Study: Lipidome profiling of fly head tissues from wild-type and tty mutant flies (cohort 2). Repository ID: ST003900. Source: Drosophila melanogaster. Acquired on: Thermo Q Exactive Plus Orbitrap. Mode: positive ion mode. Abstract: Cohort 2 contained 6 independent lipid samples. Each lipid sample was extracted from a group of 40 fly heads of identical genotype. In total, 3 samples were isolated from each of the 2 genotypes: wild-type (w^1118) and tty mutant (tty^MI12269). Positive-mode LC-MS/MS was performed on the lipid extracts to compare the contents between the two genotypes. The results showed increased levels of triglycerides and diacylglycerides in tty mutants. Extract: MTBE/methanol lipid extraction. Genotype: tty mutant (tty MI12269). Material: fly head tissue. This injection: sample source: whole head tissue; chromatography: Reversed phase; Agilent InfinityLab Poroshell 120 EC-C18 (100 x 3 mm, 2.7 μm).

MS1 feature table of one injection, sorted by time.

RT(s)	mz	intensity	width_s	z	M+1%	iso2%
854	726.399	4.3e5	11	-	-	-
854	561.487	4.0e5	16	-	-	-
854	755.563	3.4e5	12	-	-	-
854	815.634	3.3e5	12	-	-	-
854	718.574	3.2e5	12	-	-	-
854	1184.995	2.4e5	10	-	-	-
854	656.609	2.4e5	10	-	-	-
854	628.498	2.0e5	17	-	-	-
854	607.461	2.0e5	11	-	-	-
854	686.504	1.9e5	6	-	-	-
854	668.544	1.8e5	11	-	-	-
854	697.521	1.5e5	11	-	-	-
855	568.566	4.8e5	10	1	51	-
855	537.487	3.6e5	12	-	-	-
855	432.331	2.0e5	8	-	-	-
855	651.566	1.5e5	11	-	-	-
856	580.566	5.8e5	8	1	42	-
856	694.596	5.1e5	11	-	-	-
856	671.482	5.0e5	9	-	-	-
856	577.480	2.7e5	12	1	36	-
856	1195.964	2.7e5	6	1	75	-
856	565.566	1.6e5	13	-	-	-
856	593.513	1.3e6	11	1	43	14
856	773.587	1.2e6	13	-	-	-
856	572.524	9.8e5	11	1	45	-
856	668.617	6.8e5	16	-	-	-
856	814.631	5.6e5	13	-	-	-
856	699.254	5.3e5	10	-	-	-
856	761.218	4.2e5	11	1	42	-
856	618.504	4.2e5	10	-	-	-
856	1169.985	4.0e5	7	1	84	-
856	490.425	3.5e5	11	1	30	-
856	547.399	3.0e5	6	-	-	-
856	378.323	3.0e5	17	-	-	-
856	666.603	2.9e5	10	-	-	-
856	682.624	2.5e5	9	-	-	-
856	586.505	2.4e5	9	1	54	-
856	636.518	1.6e5	6	-	-	-
856	619.469	1.5e5	12	-	-	-
856	562.555	1.5e5	10	-	-	-
857	645.448	2.0e5	9	-	-	-
857	538.491	1.5e5	11	-	-	-
857	627.495	4.3e5	16	-	-	-
857	1177.029	1.9e5	7	-	-	-
858	694.634	5.8e5	10	1	52	-
858	574.555	3.9e5	12	-	-	-
858	719.594	1.3e5	6	-	-	-
859	337.273	7.8e5	14	-	-	-
859	652.550	3.5e5	8	1	57	-
859	700.251	2.7e5	10	1	56	-
859	745.592	2.6e5	10	-	-	-
859	1196.000	2.5e5	10	-	-	-
859	780.577	2.2e5	8	-	-	-
859	738.622	1.7e5	21	-	-	-
859	648.555	1.4e5	7	-	-	-
859	760.862	1.3e5	14	-	-	-
859	602.548	1.3e5	8	-	-	-
859	613.548	8.8e5	11	1	20	-
859	626.524	5.1e5	8	1	27	-
859	640.576	2.8e5	5	-	-	-
859	695.601	2.5e5	10	-	-	-
859	633.476	2.1e5	4	-	-	-
859	1171.992	1.5e5	9	-	-	-
859	781.554	1.3e5	6	-	-	-
859	611.184	1.3e5	15	-	-	-
860	564.506	3.9e5	9	1	25	-
860	759.597	2.6e5	9	-	-	-
860	708.613	2.1e5	17	1	53	-
860	698.254	7.9e5	12	-	-	-
860	711.380	4.3e5	11	-	-	-
860	570.546	4.0e5	11	-	-	-
860	697.497	3.5e5	13	1	60	-
860	745.620	2.2e5	12	-	-	-
860	449.432	1.7e5	7	-	-	-
860	803.794	1.4e5	11	-	-	-
860	786.526	1.4e5	44	-	-	-
860	407.283	1.4e5	20	-	-	-
861	601.519	1.2e6	11	1	42	10
861	706.574	1.1e6	12	1	43	15
861	720.543	3.1e5	23	-	-	-
861	723.514	2.4e5	9	-	-	-
861	575.559	2.3e5	9	-	-	-
861	338.276	2.1e5	12	-	-	-
861	692.618	1.9e5	10	-	-	-
861	795.569	1.9e5	12	-	-	-
861	327.289	1.8e5	17	-	-	-
861	828.649	1.7e5	11	1	76	-
862	744.588	3.7e5	4	-	-	-
862	606.587	1.2e6	10	1	24	-
862	563.503	9.7e5	11	-	-	-
862	612.520	7.5e5	9	1	47	-
862	658.487	4.5e5	9	-	-	-
862	1197.004	2.3e5	7	-	-	-
862	644.519	2.3e5	9	-	-	-
862	833.708	1.9e5	6	-	-	-
862	653.590	1.4e5	7	-	-	-
863	664.586	1.3e6	10	-	-	-
863	779.574	7.6e5	14	-	-	-
863	707.637	4.4e5	9	-	-	-
863	694.500	3.5e5	9	1	42	-
